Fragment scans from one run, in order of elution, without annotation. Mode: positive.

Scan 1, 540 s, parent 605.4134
87.0486 (41%) 89.0645 (15%)
99.0852 (27%) 108.0905 (13%)
115.0779 (18%) 117.0939 (100%)
133.0884 (30%) 157.1274 (25%)
175.1353 (47%) 177.1129 (15%)
313.1965 (16%) 331.2093 (17%)
367.2367 (13%) 371.2426 (16%)
387.2427 (18%) 389.2179 (13%)
389.2540 (36%) 403.2343 (15%)
417.2580 (13%) 433.2822 (16%)
447.2958 (41%) 463.2894 (22%)
505.3387 (23%) 537.3099 (16%)
561.3649 (13%) 563.3762 (16%)
586.0519 (14%) 586.3889 (13%)
602.4093 (14%) 603.4095 (39%)

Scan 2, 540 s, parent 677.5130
59.0556 (3%) 87.0481 (14%)
97.0656 (3%) 99.0828 (7%)
101.0984 (5%) 103.0431 (5%)
108.0890 (6%) 115.0788 (12%)
117.0940 (25%) 118.0972 (3%)
132.1060 (2%) 133.0899 (5%)
137.1111 (8%) 157.1253 (9%)
173.1208 (3%) 175.1351 (13%)
177.1195 (3%) 233.1762 (5%)
367.2785 (2%) 371.2353 (3%)
389.2490 (3%) 439.2631 (2%)
447.2841 (2%) 518.3290 (2%)
619.4180 (7%) 619.7469 (6%)
620.4251 (3%) 659.4430 (4%)
660.0988 (4%) 674.1041 (65%)
674.4429 (100%) 674.7094 (4%)
674.7748 (60%) 675.1118 (31%)
675.4474 (13%) 675.7779 (4%)

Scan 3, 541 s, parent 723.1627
81.0737 (6%) 87.0469 (10%)
99.0833 (12%) 108.0871 (6%)
115.0778 (16%) 117.0945 (27%)
133.0914 (11%) 144.0791 (6%)
157.1257 (16%) 166.0929 (8%)
175.1335 (12%) 177.1154 (12%)
188.1044 (6%) 233.1752 (7%)
349.1838 (7%) 505.3194 (5%)
507.3144 (6%) 539.3081 (6%)
549.3557 (6%) 563.3762 (6%)
579.3693 (7%) 639.3909 (6%)
663.4481 (8%) 663.7660 (7%)
668.4462 (8%) 668.7722 (7%)
669.1058 (8%) 669.4142 (6%)
681.4359 (6%) 720.4834 (21%)
720.9785 (11%) 721.1103 (6%)
721.4903 (100%)

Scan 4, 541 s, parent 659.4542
87.0486 (42%) 89.0632 (30%)
103.0427 (42%) 115.0775 (29%)
117.0939 (100%) 133.0887 (57%)
157.1239 (37%) 175.1384 (49%)
177.1176 (23%) 186.1265 (25%)
233.1769 (53%) 313.2035 (25%)
331.2161 (25%) 389.2475 (58%)
395.2325 (25%) 447.2911 (39%)
448.2970 (24%) 487.3239 (32%)
503.3244 (25%) 505.3377 (81%)
563.3605 (31%) 604.7418 (37%)
605.0779 (31%) 605.4111 (23%)
619.4081 (23%) 655.3763 (30%)
656.7437 (25%) 657.4116 (28%)
657.7258 (60%)

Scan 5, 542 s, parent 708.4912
87.0492 (7%) 89.0621 (8%)
99.0832 (9%) 115.0800 (7%)
117.0956 (18%) 133.0902 (14%)
144.0780 (5%) 157.1255 (9%)
175.1366 (11%) 177.1165 (9%)
233.1766 (6%) 349.1850 (6%)
371.2362 (4%) 389.2453 (6%)
393.2104 (7%) 433.2643 (4%)
454.2886 (5%) 463.2816 (5%)
507.3071 (4%) 648.7809 (8%)
649.1071 (8%) 649.4326 (8%)
653.4351 (11%) 670.4592 (20%)
670.9595 (14%) 705.4468 (6%)
705.7804 (4%) 706.1118 (4%)
706.4659 (100%) 706.7668 (5%)
706.9727 (80%)

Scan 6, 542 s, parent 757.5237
99.0845 (37%) 108.0895 (20%)
115.0780 (42%) 117.0578 (22%)
117.0938 (100%) 132.1063 (19%)
157.1255 (27%) 175.1359 (98%)
186.1103 (27%) 197.1225 (19%)
233.1764 (45%) 273.1693 (19%)
313.1985 (34%) 389.2490 (45%)
419.2662 (29%) 447.2682 (34%)
447.2936 (35%) 448.2596 (26%)
477.3053 (19%) 505.3374 (54%)
563.3677 (45%) 593.3909 (19%)
621.4102 (38%) 651.4265 (24%)
679.4263 (30%) 697.4647 (32%)
697.7975 (26%) 698.1423 (30%)
698.4639 (27%) 708.1335 (29%)
708.4708 (21%) 709.4625 (21%)
728.5048 (30%) 729.0038 (26%)
737.4805 (52%) 738.1566 (21%)

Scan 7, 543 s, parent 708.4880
87.0475 (13%) 89.0646 (13%)
99.0841 (13%) 108.0893 (15%)
115.0799 (18%) 117.0939 (31%)
133.0891 (23%) 144.0794 (14%)
157.1229 (11%) 175.1374 (21%)
177.1156 (17%) 305.1628 (9%)
363.2026 (9%) 396.2440 (10%)
432.2711 (10%) 447.2938 (10%)
505.3204 (12%) 523.3066 (9%)
639.3949 (9%) 648.7659 (15%)
649.1025 (25%) 649.4287 (9%)
653.4332 (11%) 653.7759 (12%)
654.4189 (10%) 670.4581 (22%)
670.9592 (18%) 671.4609 (11%)
705.4492 (11%) 706.1081 (10%)
706.4683 (100%) 706.7526 (10%)
706.9731 (88%)

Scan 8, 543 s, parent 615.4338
87.0479 (33%) 89.0618 (25%)
115.0769 (28%) 117.0947 (70%)
133.0873 (33%) 157.1254 (26%)
175.1355 (38%) 223.0650 (65%)
224.0662 (25%) 225.0436 (19%)
233.1754 (25%) 285.0119 (60%)
286.0121 (34%) 287.0084 (34%)
299.0616 (27%) 300.0658 (22%)
331.2109 (20%) 349.1837 (21%)
355.0712 (62%) 356.0713 (67%)
357.0689 (100%) 358.0694 (28%)
359.0308 (21%) 361.0283 (37%)
371.0998 (26%) 371.2379 (19%)
372.1038 (26%) 373.0984 (27%)
389.2477 (25%) 393.2126 (28%)
447.2896 (31%) 505.3256 (28%)
563.3749 (21%) 567.3338 (29%)
612.7230 (20%) 613.0431 (18%)

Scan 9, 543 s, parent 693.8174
87.0482 (30%) 89.0642 (31%)
99.0847 (65%) 115.0767 (31%)
117.0952 (100%) 133.0892 (88%)
144.0809 (42%) 157.1252 (53%)
175.1345 (87%) 177.1178 (36%)
233.1783 (41%) 349.1864 (29%)
389.2397 (28%) 405.2451 (30%)
447.2923 (64%) 449.2735 (30%)
461.3010 (29%) 493.3017 (31%)
505.3346 (46%) 563.3742 (44%)
579.3772 (29%) 633.1527 (32%)
634.0917 (56%) 634.4271 (81%)
634.7600 (37%) 638.7761 (41%)
690.7637 (29%) 691.4316 (48%)

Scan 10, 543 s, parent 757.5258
81.0355 (26%) 87.0479 (28%)
89.0647 (27%) 99.0858 (37%)
108.0908 (29%) 115.0810 (31%)
117.0943 (95%) 133.0883 (20%)
157.1227 (34%) 175.1358 (100%)
186.1266 (19%) 233.1783 (42%)
313.2002 (34%) 331.2119 (20%)
361.2221 (18%) 389.2511 (36%)
419.2675 (29%) 447.2647 (31%)
447.2958 (54%) 505.3361 (39%)
535.3250 (19%) 563.3661 (21%)
621.4141 (22%) 651.4242 (21%)
679.4366 (19%) 693.4548 (21%)
697.4707 (28%) 697.7996 (26%)
708.1270 (21%) 708.4705 (37%)
709.4736 (41%) 728.5052 (18%)
729.0045 (25%) 737.4915 (36%)
754.1387 (26%) 754.4866 (19%)

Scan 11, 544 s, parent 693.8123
81.0348 (25%) 87.0480 (48%)
89.0635 (52%) 99.0843 (50%)
115.0793 (46%) 117.0942 (100%)
133.0884 (80%) 144.0795 (33%)
157.1263 (35%) 175.1363 (88%)
177.1140 (51%) 233.1766 (40%)
349.1815 (25%) 389.2521 (36%)
419.2620 (28%) 447.2916 (41%)
505.3283 (26%) 563.3809 (25%)
581.3453 (28%) 625.3813 (34%)
634.0926 (69%) 634.4284 (78%)
634.7641 (32%) 639.4155 (29%)
683.4228 (31%) 690.7630 (36%)
691.4532 (40%) 692.0889 (28%)

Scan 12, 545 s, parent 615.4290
87.0478 (49%) 115.0779 (36%)
117.0937 (62%) 133.0874 (33%)
157.1243 (39%) 175.1366 (43%)
223.0672 (67%) 225.0450 (27%)
285.0136 (37%) 286.0117 (32%)
299.0639 (30%) 300.0671 (25%)
331.2132 (24%) 349.1850 (34%)
355.0699 (50%) 356.0716 (72%)
357.0696 (100%) 358.0637 (22%)
371.1080 (25%) 371.2339 (34%)
372.1050 (22%) 373.1090 (24%)
387.2439 (29%) 389.2462 (47%)
393.2130 (48%) 447.2924 (41%)
451.2544 (25%) 505.3356 (49%)
563.3748 (39%) 581.3546 (35%)
612.9166 (25%)

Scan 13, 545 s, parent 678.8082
87.0469 (60%) 89.0643 (47%)
99.0844 (53%) 108.0905 (43%)
115.0780 (67%) 117.0943 (100%)
133.0887 (62%) 137.1083 (22%)
157.1226 (53%) 175.1353 (83%)
177.1143 (48%) 233.1793 (39%)
313.1990 (24%) 331.2090 (23%)
371.2436 (23%) 377.2157 (22%)
391.2311 (29%) 407.2249 (30%)
447.2863 (44%) 491.2826 (26%)
493.2978 (24%) 495.2758 (26%)
505.3273 (22%) 507.3095 (24%)
527.3245 (33%) 567.3522 (26%)
619.4172 (32%) 625.3834 (25%)
675.9363 (30%) 676.0858 (35%)
676.1855 (35%) 676.4375 (66%)
676.7594 (49%)

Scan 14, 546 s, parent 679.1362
87.0475 (30%) 89.0636 (33%)
99.0855 (17%) 108.0901 (24%)
115.0782 (34%) 117.0942 (100%)
133.0908 (49%) 151.0900 (14%)
157.1247 (27%) 175.1363 (39%)
177.1145 (18%) 197.1205 (14%)
233.1813 (22%) 313.2010 (14%)
331.2058 (17%) 363.1971 (14%)
389.2495 (14%) 391.2289 (26%)
419.2622 (20%) 447.2868 (23%)
463.2849 (16%) 493.3022 (17%)
505.3235 (16%) 525.2889 (15%)
595.3686 (14%) 619.4164 (26%)
637.4188 (16%) 676.0905 (23%)
676.1932 (19%) 676.4335 (30%)
676.7645 (24%) 677.4453 (20%)

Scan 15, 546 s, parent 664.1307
87.0479 (66%) 89.0635 (36%)
99.0849 (52%) 101.0985 (31%)
115.0786 (58%) 117.0948 (100%)
133.0892 (89%) 151.0891 (24%)
157.1076 (23%) 157.1243 (53%)
158.1280 (27%) 175.1331 (73%)
233.1775 (37%) 371.2372 (32%)
393.2134 (43%) 407.2141 (24%)
411.2285 (29%) 421.2484 (27%)
435.2616 (24%) 447.2956 (52%)
451.2222 (30%) 479.2808 (34%)
493.3028 (27%) 505.3364 (52%)
523.3046 (29%) 563.3779 (27%)
609.4120 (32%) 621.4241 (33%)
625.3793 (39%) 643.3971 (31%)
660.4399 (25%) 660.7690 (32%)
661.4163 (55%) 661.7501 (63%)
662.0750 (54%) 662.4269 (55%)

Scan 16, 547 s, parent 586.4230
87.0484 (8%) 89.0638 (10%)
99.0859 (6%) 115.0787 (13%)
117.0935 (18%) 175.1369 (14%)
186.1295 (6%) 197.1175 (5%)
233.1763 (4%) 288.1462 (5%)
299.1428 (41%) 300.1370 (6%)
301.1566 (100%) 302.1596 (15%)
305.1583 (6%) 363.2006 (9%)
371.2499 (7%) 387.2360 (5%)
389.2513 (11%) 421.2426 (13%)
447.2924 (8%) 479.2866 (6%)
505.3299 (7%) 537.3239 (8%)
563.3665 (5%) 584.3781 (9%)
584.6208 (11%) 584.8766 (7%)

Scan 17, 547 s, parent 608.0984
87.0483 (17%) 99.0823 (14%)
103.0423 (18%) 115.0793 (21%)
117.0939 (59%) 133.0891 (26%)
157.1270 (38%) 175.1371 (40%)
223.0651 (30%) 233.1761 (18%)
285.0098 (14%) 291.2195 (14%)
313.1951 (14%) 331.2045 (17%)
349.1821 (26%) 355.0722 (51%)
359.0341 (20%) 360.2122 (13%)
371.0991 (15%) 389.2465 (35%)
390.2494 (14%) 407.2244 (18%)
418.2642 (14%) 447.2903 (31%)
465.2742 (17%) 505.3334 (23%)
563.3768 (30%) 581.3394 (15%)
586.7216 (13%) 605.3868 (100%)
605.7240 (79%) 606.0590 (54%)
606.3918 (60%)

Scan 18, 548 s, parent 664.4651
87.0477 (32%) 89.0644 (33%)
99.0846 (43%) 108.0894 (46%)
115.0781 (51%) 117.0944 (100%)
133.0912 (60%) 157.1247 (43%)
175.1358 (69%) 177.1147 (25%)
233.1765 (52%) 347.2027 (24%)
389.2529 (28%) 405.2461 (28%)
419.2666 (29%) 440.2554 (34%)
447.2930 (23%) 479.2795 (26%)
505.3242 (26%) 527.3154 (22%)
605.0729 (21%) 609.4129 (39%)
609.7473 (47%) 610.3909 (24%)
611.3616 (21%) 637.4169 (23%)
661.4168 (75%) 661.7487 (51%)
662.4451 (37%)

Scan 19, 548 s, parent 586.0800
87.0478 (20%) 99.0852 (28%)
115.0788 (27%) 117.0915 (25%)
133.0888 (27%) 157.1018 (19%)
157.1265 (27%) 175.1370 (19%)
177.1129 (30%) 299.1421 (52%)
301.1558 (100%) 331.2104 (17%)
363.1993 (18%) 389.2538 (37%)
421.2430 (53%) 447.2931 (41%)
479.2862 (34%) 490.3074 (15%)
505.3354 (42%) 507.3114 (15%)
519.3327 (16%) 537.3330 (18%)
563.3812 (22%) 584.3789 (69%)

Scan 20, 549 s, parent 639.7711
87.0482 (27%) 89.0654 (30%)
99.0846 (35%) 103.0414 (24%)
108.0912 (33%) 115.0798 (32%)
117.0950 (100%) 133.0889 (39%)
137.1095 (14%) 157.1284 (31%)
175.1376 (74%) 177.1157 (32%)
186.1281 (18%) 233.1749 (39%)
313.2026 (17%) 363.1700 (14%)
366.2262 (14%) 371.2313 (17%)
389.2508 (44%) 391.2325 (14%)
396.2269 (14%) 410.2612 (20%)
417.2730 (14%) 421.2072 (17%)
433.2535 (16%) 439.2781 (22%)
447.2948 (38%) 505.3318 (32%)
519.3278 (14%) 563.3760 (16%)
620.4146 (15%) 621.4189 (16%)
637.4335 (30%) 637.6862 (41%)
637.9255 (16%)

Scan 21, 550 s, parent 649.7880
87.0477 (67%) 89.0634 (46%)
99.0840 (34%) 115.0807 (57%)
117.0949 (100%) 133.0883 (69%)
175.1359 (32%) 177.1167 (26%)
233.1773 (42%) 261.1346 (24%)
347.2079 (24%) 349.1887 (30%)
389.2503 (37%) 391.2270 (27%)
405.2427 (34%) 435.2614 (30%)
447.2592 (39%) 447.2954 (42%)
449.2692 (30%) 505.3047 (24%)
505.3366 (50%) 563.3787 (35%)
593.3837 (23%) 611.3691 (32%)
646.7327 (44%) 647.4318 (41%)

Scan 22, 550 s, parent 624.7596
87.0487 (4%) 89.0639 (2%)
99.0855 (3%) 103.0436 (2%)
108.0910 (1%) 115.0792 (3%)
117.0933 (4%) 133.0896 (4%)
157.1255 (2%) 175.1367 (3%)
223.0711 (1%) 233.1808 (2%)
299.0663 (2%) 329.9653 (1%)
355.0709 (5%) 389.2502 (4%)
393.9741 (3%) 415.9729 (3%)
421.2050 (1%) 432.2652 (1%)
447.2945 (3%) 448.2962 (1%)
455.9825 (3%) 461.2781 (2%)
476.0001 (2%) 477.9885 (2%)
505.3392 (3%) 540.0064 (12%)
541.0082 (2%) 558.0195 (4%)
605.4038 (2%) 621.4075 (2%)
621.7268 (1%) 621.9261 (2%)
622.0309 (100%) 623.0339 (19%)

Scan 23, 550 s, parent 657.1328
87.0475 (7%) 89.0649 (10%)
99.0837 (12%) 108.0899 (7%)
115.0801 (5%) 117.0943 (20%)
133.0894 (11%) 157.1272 (8%)
175.1361 (13%) 177.1135 (6%)
233.1752 (8%) 313.2057 (5%)
371.2386 (6%) 389.2594 (11%)
404.2424 (4%) 411.2471 (4%)
437.2383 (9%) 447.2956 (10%)
491.3113 (7%) 505.3297 (6%)
541.3411 (4%) 563.3757 (7%)
611.3633 (4%) 621.4150 (5%)
635.1039 (5%) 643.4355 (4%)
653.7397 (5%) 653.9254 (9%)
654.0900 (77%) 654.1760 (17%)
654.4225 (100%) 654.6718 (13%)
654.7593 (42%) 654.9263 (5%)
655.0930 (21%) 655.4275 (17%)

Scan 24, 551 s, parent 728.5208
81.0357 (17%) 87.0473 (33%)
89.0647 (28%) 99.0846 (46%)
101.0985 (15%) 108.0897 (59%)
115.0787 (36%) 117.0944 (100%)
133.0891 (29%) 137.1101 (29%)
157.1050 (19%) 157.1251 (40%)
166.1300 (17%) 175.1355 (86%)
177.1150 (20%) 186.1257 (28%)
233.1758 (33%) 331.2081 (16%)
371.2397 (16%) 389.2495 (36%)
429.2846 (20%) 447.2960 (57%)
505.3364 (49%) 506.3386 (26%)
563.3760 (43%) 621.4160 (43%)
622.4299 (17%) 668.4434 (23%)
672.7866 (17%) 673.4539 (17%)
679.4613 (38%) 725.1313 (15%)
725.4727 (16%) 726.7947 (23%)

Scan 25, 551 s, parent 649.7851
87.0474 (37%) 89.0638 (30%)
99.0836 (35%) 103.0442 (31%)
108.0897 (33%) 115.0777 (46%)
117.0951 (100%) 133.0902 (48%)
157.1239 (38%) 175.1351 (61%)
177.1154 (29%) 233.1771 (32%)
313.2039 (24%) 331.2114 (27%)
389.2492 (46%) 393.2113 (29%)
437.2368 (24%) 447.2921 (52%)
505.3306 (34%) 553.3253 (33%)
563.3781 (28%) 611.3578 (26%)
646.7446 (35%) 647.0789 (26%)
647.4231 (43%)

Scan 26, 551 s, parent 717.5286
87.0472 (11%) 89.0641 (18%)
99.0842 (28%) 108.0894 (13%)
115.0792 (33%) 117.0945 (94%)
157.1069 (16%) 157.1259 (36%)
166.0958 (12%) 175.1359 (59%)
186.1272 (19%) 233.1765 (34%)
313.1986 (29%) 331.2116 (29%)
371.2398 (11%) 387.2359 (11%)
389.2528 (81%) 390.2542 (15%)
429.2808 (13%) 447.2927 (100%)
448.2994 (22%) 503.3199 (16%)
505.3334 (67%) 506.3355 (23%)
561.3670 (19%) 563.3765 (67%)
564.3824 (14%) 621.4177 (55%)
622.4165 (18%) 664.1122 (24%)
664.4406 (39%) 664.7766 (18%)
679.4580 (39%) 680.4600 (19%)
713.8032 (13%) 714.1328 (12%)

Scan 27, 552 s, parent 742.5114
87.0484 (40%) 99.0834 (45%)
108.0902 (32%) 115.0813 (28%)
117.0936 (100%) 133.0888 (61%)
157.1243 (52%) 166.0947 (30%)
175.1352 (83%) 177.1171 (30%)
233.1772 (40%) 313.1973 (26%)
389.2512 (48%) 433.2755 (28%)
438.2870 (42%) 438.7999 (36%)
447.2905 (41%) 467.3078 (36%)
505.3335 (42%) 527.3298 (26%)
549.3590 (34%) 554.3717 (26%)
563.3708 (34%) 607.3995 (34%)
621.4175 (32%) 683.1259 (39%)
683.4682 (47%) 688.1158 (55%)
688.4429 (67%) 688.7808 (40%)
739.4652 (37%) 740.5002 (40%)

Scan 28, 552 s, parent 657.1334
89.0633 (17%) 99.0826 (14%)
108.0897 (14%) 115.0791 (21%)
117.0943 (59%) 133.0898 (31%)
157.1275 (20%) 166.0897 (13%)
175.1349 (44%) 177.1183 (18%)
313.2038 (14%) 331.2113 (20%)
371.2469 (20%) 375.2165 (17%)
389.2547 (38%) 433.2635 (23%)
437.2350 (20%) 447.2943 (41%)
462.2806 (24%) 491.3089 (14%)
505.3352 (31%) 549.3481 (14%)
553.3228 (13%) 563.3815 (34%)
607.3880 (13%) 621.4175 (21%)
634.7548 (20%) 635.0898 (21%)
635.4214 (16%) 653.9219 (15%)
654.0900 (76%) 654.1721 (23%)
654.4242 (100%) 654.7612 (75%)
655.0933 (35%) 655.4205 (16%)

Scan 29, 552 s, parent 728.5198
87.0472 (34%) 89.0623 (19%)
99.0839 (40%) 108.0898 (27%)
115.0787 (46%) 117.0939 (100%)
133.0877 (30%) 157.1246 (39%)
175.1355 (89%) 177.1154 (23%)
186.1262 (19%) 233.1770 (36%)
291.2175 (21%) 331.2084 (22%)
389.2489 (51%) 393.2127 (19%)
447.2906 (69%) 448.2897 (21%)
505.3366 (69%) 563.3751 (41%)
621.4183 (48%) 622.4252 (22%)
668.1194 (22%) 668.4518 (32%)
672.7900 (23%) 673.4418 (30%)
673.7721 (30%) 679.4684 (26%)
683.4202 (18%) 725.4603 (19%)
726.7975 (45%)

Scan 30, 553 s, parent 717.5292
87.0483 (21%) 89.0639 (17%)
99.0851 (18%) 115.0794 (37%)
117.0945 (100%) 133.0893 (19%)
157.1079 (25%) 157.1241 (26%)
175.1354 (64%) 177.1174 (16%)
186.1270 (24%) 233.1770 (20%)
313.2001 (31%) 331.2093 (25%)
389.2508 (65%) 390.2573 (17%)
393.2136 (13%) 445.2839 (16%)
447.2935 (91%) 448.2947 (24%)
503.3167 (19%) 505.3336 (74%)
506.3386 (23%) 563.3786 (61%)
564.3773 (26%) 619.3979 (19%)
621.4208 (60%) 622.4211 (20%)
664.1036 (24%) 664.4380 (19%)
664.7729 (16%) 679.4655 (55%)
680.4688 (14%) 713.8047 (55%)
714.1384 (48%) 714.4675 (20%)

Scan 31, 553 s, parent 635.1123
87.0480 (26%) 89.0644 (18%)
99.0845 (27%) 108.0905 (16%)
115.0794 (37%) 117.0946 (87%)
133.0887 (30%) 175.1347 (37%)
177.1136 (25%) 233.1761 (23%)
313.1997 (17%) 331.2107 (24%)
333.1914 (19%) 389.2552 (38%)
393.2133 (17%) 407.2297 (19%)
429.2851 (16%) 447.2876 (33%)
451.2534 (22%) 477.2898 (16%)
505.3351 (26%) 563.3785 (36%)
567.3366 (29%) 621.4181 (19%)
625.3743 (21%) 631.9075 (100%)
632.1605 (99%) 632.4061 (87%)
632.6605 (54%) 632.7396 (21%)
632.9091 (25%)

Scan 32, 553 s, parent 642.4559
87.0485 (17%) 89.0636 (9%)
99.0846 (20%) 108.0888 (10%)
115.0778 (14%) 117.0946 (43%)
133.0894 (26%) 157.1247 (15%)
175.1361 (21%) 177.1164 (12%)
255.1566 (10%) 313.1976 (11%)
331.2126 (21%) 371.2419 (14%)
382.2292 (11%) 389.2489 (19%)
393.2076 (23%) 411.2532 (11%)
440.2703 (9%) 447.2911 (23%)
448.2993 (10%) 451.2491 (12%)
469.2792 (10%) 498.3105 (14%)
505.3348 (17%) 563.3710 (17%)
567.3368 (15%) 620.3984 (9%)
620.7519 (9%) 621.4131 (12%)
625.3831 (12%) 639.4111 (100%)
639.7463 (60%) 640.0845 (50%)
640.4187 (28%) 640.7527 (9%)

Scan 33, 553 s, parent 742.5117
99.0847 (55%) 115.0789 (53%)
117.0936 (100%) 133.0897 (35%)
144.0804 (24%) 157.1070 (24%)
157.1233 (33%) 175.1340 (76%)
186.1252 (23%) 188.1048 (23%)
233.1737 (24%) 313.2024 (29%)
389.2514 (32%) 409.2681 (27%)
409.7682 (22%) 433.2706 (22%)
438.2839 (34%) 447.2915 (43%)
467.3134 (28%) 491.3203 (29%)
505.3352 (28%) 563.3719 (29%)
621.4153 (36%) 665.4410 (24%)
679.4619 (27%) 682.7908 (84%)
683.1286 (61%) 683.4660 (29%)
688.1064 (24%) 688.4493 (60%)
688.7755 (28%) 727.4717 (29%)
739.4813 (24%) 740.2440 (23%)
740.4683 (27%) 740.7850 (27%)

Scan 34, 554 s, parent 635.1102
81.0364 (20%) 87.0488 (47%)
99.0848 (47%) 115.0799 (40%)
117.0949 (83%) 133.0890 (47%)
157.1265 (29%) 175.1360 (75%)
177.1162 (24%) 186.1266 (23%)
233.1792 (27%) 313.2004 (22%)
349.1874 (25%) 371.2379 (26%)
389.2514 (54%) 393.2107 (26%)
447.2853 (49%) 451.2530 (28%)
505.3353 (34%) 563.3748 (29%)
567.3375 (29%) 621.4150 (29%)
625.3746 (45%) 631.9045 (59%)
632.1589 (100%) 632.4066 (92%)
632.6590 (58%) 632.9048 (21%)
633.1563 (22%)

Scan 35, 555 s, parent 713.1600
87.0478 (25%) 89.0633 (31%)
99.0849 (31%) 115.0787 (51%)
117.0946 (100%) 133.0882 (44%)
144.0816 (22%) 157.1095 (23%)
157.1258 (39%) 175.1364 (77%)
177.1157 (37%) 233.1792 (35%)
313.1966 (23%) 331.2085 (31%)
349.1841 (24%) 387.2353 (22%)
389.2489 (53%) 419.2574 (26%)
447.2928 (69%) 505.3352 (66%)
563.3724 (27%) 619.4039 (21%)
621.4156 (40%) 625.3738 (21%)
651.4223 (22%) 653.4403 (43%)
653.7736 (44%) 658.1114 (23%)
658.4501 (26%) 658.7717 (23%)
659.1012 (28%) 679.4577 (38%)
710.1149 (39%) 710.4436 (41%)
710.7811 (32%) 711.4496 (26%)

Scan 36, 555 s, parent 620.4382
87.0470 (42%) 89.0638 (30%)
99.0833 (38%) 108.0893 (26%)
115.0780 (37%) 117.0933 (66%)
133.0892 (43%) 157.1253 (37%)
175.1357 (57%) 233.1791 (26%)
349.1808 (27%) 389.2501 (57%)
407.2308 (24%) 415.9743 (25%)
447.2946 (56%) 465.2641 (24%)
475.9941 (23%) 477.9883 (62%)
505.3355 (26%) 523.3106 (40%)
540.0088 (100%) 558.0166 (52%)
581.3499 (50%) 617.7139 (23%)

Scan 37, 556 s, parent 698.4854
87.0479 (45%) 89.0632 (29%)
99.0843 (38%) 108.0882 (25%)
115.0806 (36%) 117.0947 (84%)
133.0886 (80%) 157.1255 (44%)
175.1353 (45%) 177.1147 (32%)
233.1777 (28%) 389.2320 (24%)
447.2899 (22%) 449.2769 (30%)
505.3336 (36%) 625.3716 (22%)
638.7642 (26%) 639.0998 (25%)
639.3918 (26%) 643.4272 (21%)
643.7673 (22%) 644.0926 (29%)
644.4186 (25%) 695.4565 (55%)
695.7339 (38%) 695.7701 (42%)
695.9694 (89%) 696.2205 (100%)
696.4669 (88%) 696.7245 (62%)
696.9709 (23%)

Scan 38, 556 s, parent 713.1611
87.0479 (35%) 99.0848 (36%)
108.0902 (31%) 115.0788 (75%)
117.0939 (100%) 133.0890 (71%)
157.1068 (24%) 157.1236 (30%)
166.0937 (22%) 175.1365 (54%)
177.1138 (34%) 233.1776 (42%)
313.2008 (24%) 331.2123 (27%)
389.2469 (20%) 419.2670 (23%)
447.2909 (51%) 503.3152 (20%)
505.3406 (53%) 563.3689 (27%)
621.4185 (32%) 653.4389 (29%)
653.7792 (24%) 658.7640 (54%)
659.0929 (40%) 667.4268 (20%)
669.4024 (19%) 679.4636 (19%)
681.4524 (22%) 683.4635 (20%)
698.4637 (32%) 709.4636 (26%)
710.4427 (34%) 711.1024 (29%)
711.4482 (28%)

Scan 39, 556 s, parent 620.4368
87.0485 (34%) 89.0643 (17%)
99.0844 (34%) 115.0787 (17%)
117.0944 (70%) 133.0883 (24%)
157.1262 (16%) 175.1352 (42%)
233.1750 (17%) 331.2116 (28%)
349.1837 (22%) 389.2501 (42%)
407.2204 (17%) 429.2820 (16%)
447.2929 (49%) 465.2669 (31%)
475.9931 (18%) 477.9910 (36%)
479.2853 (15%) 505.3336 (29%)
523.3103 (20%) 540.0048 (100%)
563.3759 (26%) 581.3452 (26%)

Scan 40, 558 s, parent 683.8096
81.0328 (24%) 87.0483 (35%)
89.0642 (46%) 99.0836 (45%)
108.0890 (32%) 115.0779 (45%)
117.0943 (100%) 133.0888 (75%)
157.1248 (30%) 175.1365 (73%)
177.1165 (33%) 233.1788 (28%)
389.2508 (25%) 391.2301 (33%)
411.2329 (21%) 440.2451 (23%)
447.2956 (35%) 463.2900 (25%)
490.3051 (22%) 505.3080 (21%)
535.3459 (23%) 537.3248 (23%)
624.4187 (23%) 628.7508 (26%)
629.0998 (24%) 629.4237 (40%)
629.7479 (29%) 637.4156 (22%)
679.4703 (32%) 680.4354 (30%)
680.7563 (52%) 681.0928 (38%)
681.4399 (28%) 681.7738 (24%)

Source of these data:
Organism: Mus musculus
Acquired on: impact
Preparation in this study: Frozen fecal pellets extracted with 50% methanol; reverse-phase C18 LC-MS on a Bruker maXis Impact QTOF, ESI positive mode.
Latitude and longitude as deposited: 32.84 N, 117.26 W
Time: day 3 post-infection
Extract: 50% methanol
Material: feces
Treatment: uninfected control
Method: LC-MS C18 positive ESI, maXis Impact
Health: healthy
Infection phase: post
Keywords: Chagas, fecal, Trypanosoma cruzi
Accession: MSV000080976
